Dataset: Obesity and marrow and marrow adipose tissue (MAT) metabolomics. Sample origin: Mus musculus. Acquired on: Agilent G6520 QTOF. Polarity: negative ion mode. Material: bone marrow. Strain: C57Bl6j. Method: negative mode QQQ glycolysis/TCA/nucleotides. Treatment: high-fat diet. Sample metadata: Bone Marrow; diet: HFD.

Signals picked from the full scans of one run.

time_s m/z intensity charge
228 210.011 1.5e3 -
228 261.054 1.4e3 -
228 766.537 1.3e3 -
229 393.227 4.5e3 -
229 229.088 2.7e3 -
229 145.086 1.8e3 -
229 339.247 1.5e3 -
230 329.222 3.7e3 -
230 176.044 2.5e3 -
230 226.968 1.9e3 -
230 129.090 1.7e3 -
230 159.102 1.6e3 -
230 182.977 1.4e3 -
230 269.137 1.3e3 -
231 263.139 1.9e3 -
231 286.042 1.8e3 -
231 129.092 1.7e3 -
231 111.018 1.5e3 -
232 427.169 1.7e3 -
232 170.011 1.4e3 -
232 103.055 1.3e3 -
233 174.045 1.8e3 -
233 364.194 1.5e3 -
233 489.250 1.5e3 -
233 459.173 1.4e3 -
234 586.095 4.1e3 -
234 383.244 3.5e3 1
234 318.088 2.3e3 -
234 196.026 2.1e3 -
235 150.040 2.3e3 -
235 327.221 2.2e3 -
235 185.086 2.2e3 -
235 374.188 1.6e3 -
235 321.096 1.6e3 -
235 180.061 1.3e3 -
236 115.060 5.9e3 -
236 279.079 5.4e3 -
236 229.155 3.0e3 1
236 149.987 2.3e3 -
236 201.120 1.5e3 -
237 239.079 3.8e3 -
237 261.051 1.9e3 -
237 188.023 1.7e3 -
237 419.222 1.7e3 -
237 87.008 1.7e3 -
238 277.050 1.6e3 -
238 345.153 1.5e3 -
238 479.166 1.3e3 -
238 367.208 1.3e3 -
238 487.255 1.2e3 -
239 171.102 2.2e3 -
239 635.290 1.4e3 -
239 331.179 1.4e3 -
240 204.085 5.0e3 -
240 342.159 2.3e3 -
240 485.307 1.9e3 -
240 445.219 1.7e3 -
240 331.173 1.5e3 -
240 420.115 1.4e3 -
241 233.116 2.2e3 -
241 375.210 1.7e3 -
241 185.083 1.7e3 -
241 277.212 1.4e3 -
242 289.128 1.5e3 -
242 367.214 1.4e3 -
242 152.120 1.4e3 -
243 207.070 5.1e3 -
243 418.114 2.7e3 -
243 61.989 2.0e3 -
243 275.154 1.3e3 -
244 282.085 6.4e3 -
244 227.139 3.8e3 -
244 291.155 2.2e3 -
244 171.106 2.1e3 -
244 414.221 2.1e3 -
244 379.096 1.8e3 -
244 317.134 1.6e3 -
244 365.199 1.3e3 -
245 198.077 3.0e3 -
245 406.208 1.6e3 -
245 319.093 1.3e3 -
246 215.140 2.0e3 -
246 238.093 1.9e3 -
246 424.154 1.6e3 -
246 277.054 1.5e3 -
246 561.096 1.3e3 -
247 247.111 1.6e3 -
248 242.176 6.2e3 -
248 405.206 4.2e3 -
248 291.150 2.6e3 -
248 245.103 2.2e3 -
248 407.208 2.2e3 -
248 486.128 1.9e3 -
248 360.164 1.7e3 -
248 208.936 1.3e3 -
249 316.118 5.6e3 -
249 217.031 3.6e3 -
249 243.171 2.7e3 -
249 391.205 2.6e3 -
249 243.071 2.5e3 -
249 423.099 2.0e3 -
249 261.126 1.8e3 -
250 390.185 2.6e3 -
250 330.233 1.6e3 -
251 223.077 3.1e3 -
251 327.227 1.8e3 -
253 371.239 2.9e3 -
253 465.185 1.7e3 -
253 274.175 1.5e3 -
253 255.050 1.4e3 -
253 137.035 1.3e3 -
254 243.124 1.9e3 -
254 540.337 1.3e3 -
255 198.075 2.0e3 -
255 215.137 1.9e3 -
255 256.097 1.9e3 -
255 461.229 1.7e3 -
255 201.124 1.7e3 -
255 694.414 1.5e3 -
256 112.051 4.3e3 -
256 192.990 2.3e3 -
257 379.089 1.7e3 -
257 194.987 1.3e3 -
258 92.928 1.8e3 -
258 265.124 1.4e3 -
258 355.240 1.3e3 -
259 171.007 4.2e3 -
259 174.043 1.5e3 -
259 197.030 1.5e3 -
259 473.262 1.4e3 -
259 357.216 1.4e3 -
260 377.087 3.8e3 -
260 502.247 1.3e3 -
260 108.902 1.2e3 -
261 437.076 2.5e3 -
261 757.916 1.4e3 1
262 208.939 1.7e3 -
262 235.109 1.5e3 -
263 241.117 2.4e3 -
264 256.094 1.4e3 -
265 223.977 1.2e3 -
266 447.196 4.6e3 -
269 196.028 4.2e3 -
269 300.041 1.7e3 -
269 582.143 1.4e3 -
269 197.808 1.3e3 -
270 524.179 1.9e3 1
270 486.252 1.4e3 -
270 94.925 1.3e3 -
271 201.127 3.0e3 -
271 392.174 2.0e3 -
271 406.190 1.4e3 -
272 178.018 5.6e3 -
272 221.092 2.4e3 -
273 160.842 1.3e3 -
274 341.009 2.5e3 -
275 187.108 3.4e3 -
275 327.029 3.0e3 -
275 231.134 2.7e3 -
275 165.072 1.7e3 -
276 173.008 4.0e3 -
277 417.168 2.3e3 -
277 139.985 1.8e3 -
277 232.925 1.8e3 -
277 306.063 1.5e3 -
278 392.181 1.7e3 -
278 210.933 1.3e3 -
279 208.936 2.8e3 -
279 172.958 2.0e3 -
279 238.027 1.6e3 -
279 286.915 1.3e3 -
279 274.054 1.3e3 -
280 430.043 1.3e3 -
280 279.144 1.3e3 -
281 414.070 3.0e3 -
281 217.118 1.7e3 -
281 261.130 1.6e3 -
281 285.110 1.6e3 -
282 328.967 1.3e3 -
283 466.129 1.3e3 -
284 381.112 5.2e3 1
284 183.963 3.6e3 -
284 353.114 1.7e3 -
284 162.839 1.3e3 -
285 288.977 2.0e3 -
285 433.975 1.7e3 -
286 410.130 3.0e3 -
287 393.093 1.8e3 -
288 539.006 2.3e3 -
289 394.112 1.3e3 -
290 809.021 1.7e3 -
291 235.041 1.5e3 -
292 787.040 2.5e3 1
292 602.154 1.7e3 -
294 127.008 3.1e3 -
295 1124.132 2.4e3 2
295 753.075 1.5e3 -
296 1186.640 2.0e3 -
296 182.008 1.9e3 -
296 503.047 1.5e3 -
296 1061.623 1.5e3 1
296 1187.141 1.4e3 2
296 878.098 1.4e3 -
297 999.115 1.5e3 -
298 1188.140 1.9e3 2
299 1197.632 2.1e3 1
299 394.102 1.5e3 -
299 1198.132 1.3e3 2
300 648.047 2.3e3 -
300 119.050 1.9e3 -
300 115.073 1.8e3 -
300 106.981 1.6e3 -
300 647.051 1.6e3 -
300 1136.122 1.5e3 1
301 1021.096 1.5e3 1
303 131.084 2.0e3 -
303 963.414 1.6e3 1
304 558.991 3.2e3 1
305 79.958 4.2e3 -
305 1043.079 1.8e3 1
305 525.030 1.5e3 -
306 669.036 1.3e3 -
307 918.063 5.1e3 1
307 647.056 1.4e3 -
307 1067.057 1.3e3 -
309 670.030 1.9e3 -
309 831.003 1.3e3 1
310 1065.059 2.3e3 1
310 305.050 1.7e3 -
311 668.033 6.3e3 -
311 940.045 4.7e3 1
311 797.043 1.6e3 -
312 1087.043 2.6e3 1
312 727.973 1.4e3 1
313 146.065 1.4e3 -
313 841.007 1.3e3 -
314 580.974 2.2e3 -
314 819.025 1.4e3 -
315 962.028 5.0e3 1
315 692.012 2.1e3 1
315 265.049 1.8e3 -
315 985.011 1.7e3 -
316 1109.025 3.3e3 -
316 567.999 2.7e3 -
316 125.110 1.3e3 -
318 984.009 6.4e3 -
318 986.007 2.4e3 -
318 1111.023 1.6e3 1
318 1132.012 1.3e3 -
319 1008.991 1.3e3 -
320 292.988 2.7e3 -
320 127.049 2.0e3 -
320 275.003 1.6e3 -
321 714.995 2.2e3 -
321 327.064 1.4e3 -
322 1131.007 4.2e3 1
322 861.993 2.2e3 1
322 376.969 2.2e3 -
323 1152.988 4.9e3 1
324 1007.989 5.2e3 -
324 1006.993 3.2e3 -
324 568.995 2.2e3 -
324 292.060 2.1e3 -
324 772.956 1.9e3 -
324 715.993 1.4e3 -
325 918.950 6.2e3 -
325 310.998 3.1e3 -
327 164.000 5.5e3 -
327 457.995 2.3e3 -
327 421.002 1.4e3 -
327 238.026 1.4e3 -
328 1065.947 3.4e3 1
328 185.963 1.6e3 -
328 176.014 1.4e3 -
329 976.908 5.2e3 -
329 331.964 1.2e3 -
330 479.955 2.7e3 -
330 478.960 2.1e3 -
331 1063.949 4.5e3 1
331 1123.906 2.7e3 -
331 1036.865 2.4e3 -
331 275.002 1.9e3 -
332 978.906 2.4e3 1
332 250.027 2.2e3 -
332 920.947 1.6e3 -
332 517.950 1.4e3 -
333 684.911 4.2e3 1
333 919.953 1.4e3 -
334 368.957 3.7e3 -
334 1121.908 2.7e3 1
334 625.958 2.2e3 -
334 203.022 1.4e3 -
334 977.910 1.3e3 -
334 1183.862 1.3e3 -
335 287.932 2.6e3 -
335 830.914 1.9e3 -
335 145.991 1.6e3 -
336 889.867 4.2e3 -
336 132.012 2.7e3 -
336 683.915 2.4e3 -
336 288.018 1.3e3 -
337 974.911 5.7e3 1
337 221.959 1.6e3 -
337 156.029 1.5e3 -
338 274.011 2.3e3 -
338 515.955 2.3e3 -
338 1179.864 1.9e3 -
338 288.014 1.3e3 -
338 353.008 1.3e3 -
339 1034.867 4.7e3 1
339 828.915 2.0e3 -
339 203.948 1.6e3 -
339 1125.903 1.3e3 -
340 428.913 2.7e3 -
340 773.950 2.2e3 -
340 434.930 2.0e3 -
342 831.909 3.5e3 -
342 1181.864 2.1e3 -
342 370.953 1.8e3 -
342 221.022 1.4e3 -
342 311.978 1.4e3 -
343 1092.824 3.7e3 -
343 1032.870 3.5e3 -
343 573.913 1.9e3 -
344 476.963 4.4e3 -
344 626.953 2.3e3 -
344 410.968 1.4e3 -
345 59.014 3.7e3 -
345 681.918 2.4e3 -
345 345.891 1.8e3 -
345 575.910 1.7e3 -
346 426.916 3.4e3 -
346 534.922 3.0e3 -
347 1090.827 2.3e3 -
347 119.050 1.7e3 -
347 1148.788 1.4e3 -
348 633.868 1.6e3 -
349 263.970 1.4e3 -
349 403.850 1.3e3 -
350 492.888 1.5e3 -
351 1150.779 2.9e3 -
351 1094.822 2.3e3 -
351 802.826 2.2e3 -
351 949.824 1.8e3 -
351 631.872 1.8e3 -
352 947.827 4.3e3 -
352 1007.781 2.1e3 -
352 888.872 1.7e3 -
353 886.873 1.6e3 -
354 945.829 6.3e3 -
354 1003.786 4.9e3 -
354 943.832 4.3e3 1
354 181.009 1.5e3 -
354 546.826 1.4e3 -
355 742.870 5.7e3 -
355 1152.779 2.2e3 -
355 744.869 1.5e3 -
355 797.833 1.4e3 -
355 859.788 1.3e3 -
355 1122.696 1.2e3 -
356 741.874 2.0e3 -
356 1065.740 2.0e3 -
356 347.888 1.5e3 -
357 486.871 2.3e3 -
357 691.828 1.5e3 -
357 275.006 1.3e3 -
357 712.789 1.3e3 -
358 800.829 6.3e3 -
358 1005.783 3.9e3 -
358 592.881 1.8e3 -
358 331.962 1.2e3 -
359 390.917 5.2e3 -
359 1061.744 3.6e3 -
359 1063.742 3.5e3 -
359 1148.777 1.7e3 -
359 597.871 1.7e3 -
359 332.959 1.6e3 -
360 1001.789 2.9e3 -
360 592.878 1.9e3 -
360 331.965 1.4e3 -
361 537.914 5.2e3 -
361 243.920 1.9e3 -
361 1177.654 1.8e3 -
361 946.830 1.4e3 -
361 279.918 1.3e3 -
361 345.971 1.3e3 -
361 860.785 3.0e3 -
361 130.087 1.3e3 -
362 854.794 4.6e3 -
362 544.830 2.4e3 -
362 1059.745 1.7e3 -
362 978.699 1.4e3 -
363 1031.666 1.3e3 -
364 182.969 5.7e3 -
364 972.707 4.4e3 -
364 1123.697 1.9e3 -
364 602.789 1.9e3 -
364 279.233 1.7e3 -
365 118.970 3.8e3 -
365 1121.699 3.3e3 -
